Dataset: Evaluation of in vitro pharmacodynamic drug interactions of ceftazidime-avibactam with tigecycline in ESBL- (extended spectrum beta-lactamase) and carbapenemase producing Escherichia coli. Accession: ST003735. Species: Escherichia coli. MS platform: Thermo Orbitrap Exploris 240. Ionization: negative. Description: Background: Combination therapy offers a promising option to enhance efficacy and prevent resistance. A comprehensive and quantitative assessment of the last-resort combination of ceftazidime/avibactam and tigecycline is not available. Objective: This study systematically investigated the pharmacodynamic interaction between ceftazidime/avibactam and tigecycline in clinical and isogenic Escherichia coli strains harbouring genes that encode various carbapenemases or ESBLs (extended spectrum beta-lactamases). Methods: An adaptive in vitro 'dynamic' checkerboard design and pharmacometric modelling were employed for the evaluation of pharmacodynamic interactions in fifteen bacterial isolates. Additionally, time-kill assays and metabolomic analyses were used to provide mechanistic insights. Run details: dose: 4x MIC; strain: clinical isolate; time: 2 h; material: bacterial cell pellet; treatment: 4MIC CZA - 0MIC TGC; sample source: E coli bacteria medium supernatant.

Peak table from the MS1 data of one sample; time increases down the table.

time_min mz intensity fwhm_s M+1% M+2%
1.32 203.9397 8.2e4 7 - -
1.33 116.9286 1.7e6 13 - -
1.33 690.5059 1.2e6 5 - -
1.33 672.4544 5.2e5 16 - -
1.33 219.1027 4.9e5 6 - -
1.33 65.9986 3.9e5 6 - -
1.33 183.1392 1.8e5 14 - -
1.33 397.2271 1.6e5 9 - -
1.33 321.1458 1.5e5 9 - -
1.33 665.4854 9.6e4 6 - -
1.33 282.0984 9.2e4 12 - -
1.33 255.1603 8.9e4 5 - -
1.33 221.1045 7.1e4 6 - -
1.33 290.1160 6.6e4 4 - -
1.34 297.1530 2.1e6 11 20 5
1.34 79.9438 6.1e5 5 - -
1.34 205.1599 3.5e5 23 - -
1.34 114.9363 3.1e5 3 - -
1.34 658.4421 1.5e5 10 - -
1.34 379.2526 1.3e5 9 - -
1.34 671.9487 1.1e5 4 - -
1.35 699.4783 4.4e5 16 - -
1.35 299.2592 3.7e5 9 20 -
1.35 351.2212 1.6e5 11 - -
1.35 315.2540 1.2e5 6 - -
1.35 136.8632 1.1e5 11 - -
1.35 129.0194 8.0e4 12 - -
1.36 685.4626 4.0e5 19 - -
1.36 239.0957 3.8e5 4 - -
1.36 81.5011 2.3e5 6 - -
1.36 225.1107 2.0e5 4 - -
1.36 349.1692 1.3e5 3 - -
1.36 292.2034 1.3e5 12 - -
1.36 222.0786 1.2e5 6 - -
1.36 327.2542 1.0e5 8 - -
1.36 133.9919 8.6e4 15 - -
1.36 63.9927 8.6e4 7 - -
1.37 117.9288 2.6e5 16 - -
1.37 80.0552 1.8e5 6 - -
1.37 264.1322 1.4e5 4 - -
1.37 735.4824 1.2e5 6 - -
1.37 313.2749 1.1e5 7 - -
1.37 118.9270 7.9e4 6 - -
1.38 155.1079 1.3e6 4 10 -
1.38 79.9437 7.5e5 2 - -
1.38 673.4617 6.2e5 15 - -
1.38 169.1235 4.5e5 5 - -
1.38 239.1290 4.4e5 7 - -
1.38 85.9996 1.2e5 7 - -
1.38 337.1845 1.2e5 8 - -
1.38 645.4325 1.1e5 8 - -
1.38 93.0346 1.0e5 9 - -
1.38 307.1548 9.7e4 4 - -
1.39 61.0185 1.5e6 3 - -
1.39 686.9720 7.4e5 18 - -
1.39 291.2000 6.3e5 13 - -
1.39 196.0630 4.4e5 15 - -
1.39 285.2436 1.7e5 7 - -
1.39 158.0725 1.2e5 13 - -
1.39 282.1109 1.1e5 7 - -
1.39 203.0939 1.1e5 9 - -
1.39 356.2811 1.0e5 10 - -
1.39 195.1392 1.0e5 5 - -
1.39 187.0979 7.9e4 11 - -
1.39 235.0738 7.0e4 4 - -
1.40 263.1288 1.2e6 4 - -
1.40 94.9807 3.3e5 14 - -
1.40 700.9877 2.9e5 9 - -
1.40 747.5600 2.5e5 5 - -
1.40 713.4943 2.0e5 18 - -
1.40 125.9004 1.2e5 8 - -
1.40 704.4870 1.1e5 10 - -
1.40 241.1208 1.1e5 8 - -
1.41 271.2279 6.5e5 9 - -
1.41 297.2435 2.7e5 9 - -
1.41 297.1707 2.0e5 9 - -
1.41 127.0766 1.4e5 7 - -
1.41 197.0833 1.2e5 8 - -
1.41 153.0922 1.2e5 10 - -
1.41 96.0092 1.1e5 11 - -
1.41 341.1961 1.1e5 14 - -
1.41 384.3125 9.6e4 11 - -
1.42 183.0677 3.7e5 9 - -
1.42 114.9362 3.0e5 6 - -
1.42 194.9738 2.2e5 13 - -
1.42 87.0088 1.8e5 14 - -
1.42 173.0663 1.2e5 6 - -
1.42 158.0360 1.2e5 7 - -
1.42 242.1047 9.4e4 4 - -
1.43 201.1134 1.2e6 4 - -
1.43 241.1447 7.2e5 6 - -
1.43 329.1526 4.7e5 6 - -
1.43 277.1844 4.2e5 11 - -
1.43 197.1548 3.1e5 4 - -
1.43 712.4913 1.5e5 11 - -
1.43 60.0185 1.3e5 16 - -
1.43 358.2968 1.3e5 8 - -
1.43 298.1297 1.2e5 14 - -
1.44 91.0302 2.0e6 3 - -
1.44 120.0568 1.7e6 3 - -
1.44 236.1055 1.7e6 5 16 -
1.44 163.0627 1.6e6 6 - -
1.44 130.0412 1.5e6 3 - -
1.44 121.0521 1.3e6 3 - -
1.44 221.1547 1.1e6 5 13 -
1.44 159.0678 9.4e5 8 - -
1.44 105.0459 7.0e5 4 - -
1.44 97.0408 5.4e5 4 - -
1.44 82.0299 5.4e5 3 - -
1.44 134.0599 5.0e5 3 - -
1.44 205.0732 4.8e5 19 - -
1.44 136.0518 4.8e5 4 - -
1.44 123.0565 4.6e5 9 - -
1.44 161.0834 4.0e5 8 - -
1.44 158.0473 3.9e5 17 - -
1.44 134.0725 3.4e5 7 - -
1.44 149.0470 3.4e5 3 - -
1.44 84.0285 3.2e5 7 - -
1.44 190.0735 3.0e5 13 - -
1.44 587.3590 2.9e5 3 - -
1.44 162.0787 2.8e5 10 - -
1.44 177.0783 2.8e5 13 - -
1.44 146.0725 2.5e5 8 - -
1.44 155.0365 2.3e5 11 - -
1.44 121.0286 2.2e5 5 - -
1.44 81.0458 2.0e5 6 - -
1.44 119.0364 1.9e5 6 - -
1.44 148.0630 1.8e5 12 - -
1.44 94.0411 1.7e5 4 - -
1.44 331.1498 1.6e5 4 - -
1.44 272.2313 1.6e5 9 - -
1.44 207.1027 1.4e5 3 - -
1.44 313.2386 1.2e5 7 - -
1.44 341.2700 1.0e5 11 - -
1.45 131.0364 2.1e6 3 - -
1.45 109.0408 2.0e6 3 - -
1.45 133.0521 2.0e6 3 - -
1.45 92.0255 1.9e6 3 - -
1.45 118.0412 1.4e6 3 - -
1.45 157.0521 1.3e6 9 10 -
1.45 124.0517 1.3e6 3 - -
1.45 132.0568 1.2e6 3 - -
1.45 66.0098 1.2e6 3 - -
1.45 90.0098 1.1e6 4 - -
1.45 147.0678 1.1e6 3 - -
1.45 68.0142 1.1e6 3 - -
1.45 99.0201 9.8e5 3 - -
1.45 65.9986 9.0e5 4 - -
1.45 67.0302 8.6e5 3 - -
1.45 82.0411 8.1e5 4 - -
1.45 69.0095 7.4e5 3 - -
1.45 191.1079 7.4e5 4 - -
1.45 116.0255 6.7e5 3 - -
1.45 122.0361 6.6e5 3 - -
1.45 134.0361 6.0e5 3 - -
1.45 104.0255 6.0e5 4 - -
1.45 148.0518 5.1e5 4 - -
1.45 79.0302 4.6e5 4 - -
1.45 138.0674 4.3e5 4 - -
1.45 659.4472 4.3e5 16 - -
1.45 699.9796 4.1e5 18 - -
1.45 96.0568 3.9e5 7 - -
1.45 233.1548 3.6e5 7 - -
1.45 150.0674 3.4e5 6 - -
1.45 144.0569 3.4e5 4 - -
1.45 220.1465 3.3e5 6 - -
1.45 143.0365 3.1e5 4 - -
1.45 108.0568 2.8e5 6 - -
1.45 135.0677 2.7e5 4 - -
1.45 137.0358 2.7e5 7 - -
1.45 162.0675 2.7e5 9 - -
1.45 160.0630 2.4e5 7 - -
1.45 164.0467 2.2e5 8 - -
1.45 120.0204 2.1e5 9 - -
1.45 161.0470 1.9e5 12 - -
1.45 135.0313 1.9e5 4 - -
1.45 89.0146 1.8e5 7 - -
1.45 257.2123 1.8e5 12 - -
1.45 121.0408 1.7e5 14 - -
1.45 75.0088 1.5e5 8 - -
1.45 64.0067 1.3e5 4 - -
1.45 267.1965 1.3e5 5 - -
1.45 156.0014 1.3e5 14 - -
1.45 237.1860 1.2e5 3 - -
1.45 387.2759 1.0e5 8 - -
1.46 243.1966 5.4e5 7 - -
1.46 215.1653 5.2e5 9 - -
1.46 281.1759 4.5e5 5 - -
1.46 229.1809 3.3e5 7 - -
1.46 295.1374 1.9e5 12 - -
1.46 199.0977 1.6e5 7 - -
1.46 255.1604 1.2e5 6 - -
1.46 355.2858 8.6e4 5 - -
1.47 171.0678 1.8e6 9 9 -
1.47 213.0896 1.8e6 2 - -
1.47 172.0630 1.3e6 9 - -
1.47 252.1004 1.3e6 2 - -
1.47 186.0786 1.3e6 13 15 -
1.47 225.0895 1.2e6 2 - -
1.47 198.0786 1.0e6 9 - -
1.47 223.0739 1.0e6 3 - -
1.47 237.0895 8.5e5 4 - -
1.47 200.0943 7.9e5 8 - -
1.47 239.1052 7.5e5 2 - -
1.47 266.1161 7.4e5 2 - -
1.47 210.0785 7.0e5 2 - -
1.47 173.0834 6.6e5 8 - -
1.47 185.0834 6.5e5 2 - -
1.47 175.0626 6.3e5 5 - -
1.47 211.0738 6.1e5 3 - -
1.47 227.1052 6.0e5 2 - -
1.47 212.0943 5.8e5 6 - -
1.47 251.1051 5.8e5 6 - -
1.47 278.1159 5.4e5 5 - -
1.47 264.1004 5.4e5 4 - -
1.47 174.0786 5.1e5 4 - -
1.47 199.1341 4.7e5 13 - -
1.47 279.1112 4.6e5 6 - -
1.47 188.0944 4.4e5 2 - -
1.47 291.1114 4.2e5 3 - -
1.47 224.0943 4.1e5 2 - -
1.47 249.0895 4.0e5 4 - -
1.47 189.0783 4.0e5 10 - -
1.47 254.1161 4.0e5 2 - -
1.47 202.0736 3.5e5 5 - -
1.47 253.1208 3.2e5 4 - -
1.47 250.0848 3.1e5 4 - -
1.47 214.0735 3.0e5 10 - -
1.47 229.0844 3.0e5 5 - -
1.47 169.0521 3.0e5 16 - -
1.47 238.0847 3.0e5 6 - -
1.47 255.1001 2.8e5 8 - -
1.47 243.1000 2.8e5 15 - -
1.47 181.0521 2.6e5 2 - -
1.47 323.1688 2.6e5 12 - -
1.47 216.0891 2.6e5 4 - -
1.47 187.0626 2.5e5 10 - -
1.47 290.1160 2.2e5 4 - -
1.47 327.1803 2.2e5 13 - -
1.47 191.0939 2.2e5 5 - -
1.47 228.0892 1.9e5 13 - -
1.47 241.0844 1.8e5 9 - -
1.47 218.1047 1.8e5 13 - -
1.47 509.2884 1.7e5 8 - -
1.47 160.0518 1.6e5 11 - -
1.47 189.0902 1.6e5 7 - -
1.47 337.2057 1.5e5 17 - -
1.47 381.2322 1.3e5 13 - -
1.47 164.0831 1.2e5 11 - -
1.47 174.0674 1.2e5 11 - -
1.48 83.1698 1.1e6 6 - -
1.48 80.0553 1.0e6 4 - -
1.48 184.0630 5.7e5 9 - -
1.48 182.0474 3.8e5 9 - -
1.48 170.0474 3.4e5 8 - -
1.48 197.0582 3.0e5 6 - -
1.48 854.5655 2.8e5 8 - -
1.48 159.0314 2.4e5 7 - -
1.48 200.0579 2.2e5 9 - -
1.48 84.6156 1.9e5 5 - -
1.48 154.9907 1.6e5 3 - -
1.48 178.0623 1.2e5 14 - -
1.48 649.4634 1.2e5 7 - -
1.49 81.5010 1.2e6 5 - -
1.49 673.9640 4.8e5 18 - -
1.49 685.9644 3.3e5 18 - -
1.49 748.5625 2.9e5 5 - -
1.49 773.5788 1.8e5 6 - -
1.49 826.5335 1.7e5 11 - -
1.49 186.8798 1.3e5 12 - -
1.50 85.9491 8.6e5 6 - -
1.50 265.1480 8.1e5 18 - -
1.50 236.0963 6.3e5 5 - -
1.50 86.0606 3.1e5 6 - -
1.50 277.1446 2.8e5 5 - -
1.50 687.9785 2.7e5 16 - -
1.50 747.7912 2.0e5 8 - -
1.50 801.5642 1.5e5 4 - -
1.51 131.0364 1.8e6 3 - -
1.51 133.0521 1.6e6 3 - -
1.51 82.8344 1.5e6 4 - -
1.51 118.0412 1.1e6 2 - -
1.51 188.0579 2.5e5 16 - -
1.51 83.2813 2.4e5 5 - -
1.51 747.2429 1.9e5 7 - -
1.51 321.1708 1.7e5 9 - -
1.51 295.1551 1.5e5 10 - -
1.51 182.9887 9.7e4 14 - -
1.52 787.5484 2.1e6 7 58 16
1.52 83.1699 1.9e6 4 - -
1.52 132.0568 9.9e5 3 - -
1.52 771.5175 6.4e5 7 57 -
1.52 79.9430 6.3e5 5 - -
1.52 81.6126 5.7e5 5 - -
1.52 672.9565 5.7e5 16 - -
1.52 65.9986 5.6e5 3 - -
1.52 743.4862 5.4e5 7 51 -
1.52 67.0302 5.3e5 3 - -
1.52 116.0255 5.0e5 6 - -
1.52 148.0517 4.2e5 4 - -
1.52 110.0361 3.1e5 12 - -
1.52 80.1677 2.8e5 4 - -
1.52 747.8007 2.8e5 5 - -
1.52 719.7459 2.8e5 4 - -
1.52 179.8733 2.7e5 5 - -
1.52 186.8815 2.7e5 6 - -
1.52 84.3917 2.4e5 6 - -
1.52 93.0095 2.4e5 11 - -
1.52 168.1031 2.4e5 4 - -
1.52 121.0293 1.7e5 12 - -
1.52 241.1811 1.6e5 15 - -
1.52 687.4959 1.2e5 3 - -
1.54 679.4547 2.1e6 4 38 10
1.54 81.5011 2.0e6 3 - -
1.54 80.0553 1.8e6 3 - -
1.54 90.0098 1.4e6 3 - -
1.54 671.4653 1.4e6 4 - -
1.54 255.1239 9.0e5 5 - -
1.54 108.0204 7.7e5 4 - -
1.54 77.0531 6.0e5 4 - -
1.54 699.4966 4.2e5 5 - -
1.54 643.4341 3.8e5 4 - -
1.54 663.4234 3.6e5 4 - -
1.54 84.6157 3.3e5 4 - -
1.54 747.2347 2.7e5 5 - -
1.54 80.1668 2.5e5 4 - -
1.54 327.1639 2.3e5 4 - -
1.54 719.2195 2.1e5 6 - -
1.54 631.4343 2.0e5 3 - -
1.54 279.1601 1.9e5 7 - -
1.54 225.1498 1.8e5 13 - -
1.54 78.3865 1.6e5 4 - -
1.54 77.1646 1.5e5 4 - -
1.54 658.4428 1.5e5 6 - -
1.54 76.8291 1.5e5 4 - -
1.54 180.1241 1.1e5 3 - -
1.54 79.7198 1.1e5 3 - -
1.55 645.4495 2.3e6 3 36 -
1.55 763.5119 1.3e6 4 38 -
1.55 673.4808 1.2e6 4 - -
1.55 200.9995 1.1e6 3 - -
1.55 735.4814 8.3e5 4 - -
1.55 659.4654 7.2e5 4 - -
1.55 141.0922 6.0e5 4 - -
1.55 777.5942 4.5e5 4 - -
1.55 619.4341 3.7e5 3 - -
1.55 617.4184 3.6e5 3 - -
1.55 235.0977 3.6e5 5 - -
1.55 685.4806 3.5e5 4 - -
1.55 789.5276 2.8e5 4 - -
1.55 202.9965 2.8e5 4 - -
1.55 689.4402 2.6e5 3 - -
1.55 98.0248 2.3e5 18 - -
1.55 679.9642 2.1e5 18 - -
1.55 341.1795 2.1e5 6 - -
1.55 709.5327 1.9e5 3 - -
1.55 186.1217 1.6e5 8 - -
1.56 269.1395 2.2e6 3 17 -
1.56 730.5395 1.6e6 19 44 11
1.56 215.0055 1.2e6 3 - -
1.56 76.4999 1.0e6 3 - -
1.56 112.9857 9.1e5 4 - -
1.56 761.4961 5.8e5 4 - -
1.56 79.6146 5.4e5 3 - -
1.56 79.3906 2.6e5 3 - -
1.56 78.1687 2.0e5 8 - -
1.56 79.7260 1.6e5 19 - -
1.56 190.0737 1.5e5 4 - -
1.56 130.9443 1.2e5 4 - -
1.57 686.4747 2.2e6 6 43 -
1.57 181.0178 1.5e6 2 - -
1.57 459.2061 1.1e6 3 - -
1.57 201.1497 8.6e5 3 - -
1.57 147.9467 6.2e5 4 - -
1.57 227.1052 3.8e5 4 - -
1.57 756.5537 3.0e5 17 - -
1.57 76.6114 2.9e5 5 - -
1.57 325.1661 2.8e5 3 - -
1.57 267.0908 2.7e5 3 - -
1.57 757.5568 2.6e5 6 - -
1.57 216.0892 2.4e5 4 - -
1.57 285.1344 2.4e5 6 - -
1.57 197.1184 2.3e5 4 - -
1.57 156.0569 2.3e5 5 - -
1.57 155.0716 2.2e5 4 - -
1.57 73.6093 1.7e5 3 - -
1.57 712.4911 1.7e5 7 - -
1.58 163.0766 2.4e6 3 - -
1.58 674.4761 2.3e6 4 39 -
1.58 129.0558 2.3e6 3 - -
1.58 123.9022 2.0e6 3 - -
1.58 700.4916 2.0e6 4 40 -
1.58 183.1028 1.9e6 3 11 -
1.58 205.0871 1.6e6 3 - -
1.58 351.1854 1.5e6 3 - -
1.58 227.1290 1.5e6 3 - -
1.58 676.4923 1.5e6 5 40 10
1.58 200.0931 1.5e6 3 - -
1.58 311.1866 1.5e6 3 - -
1.58 125.0358 1.5e6 3 - -
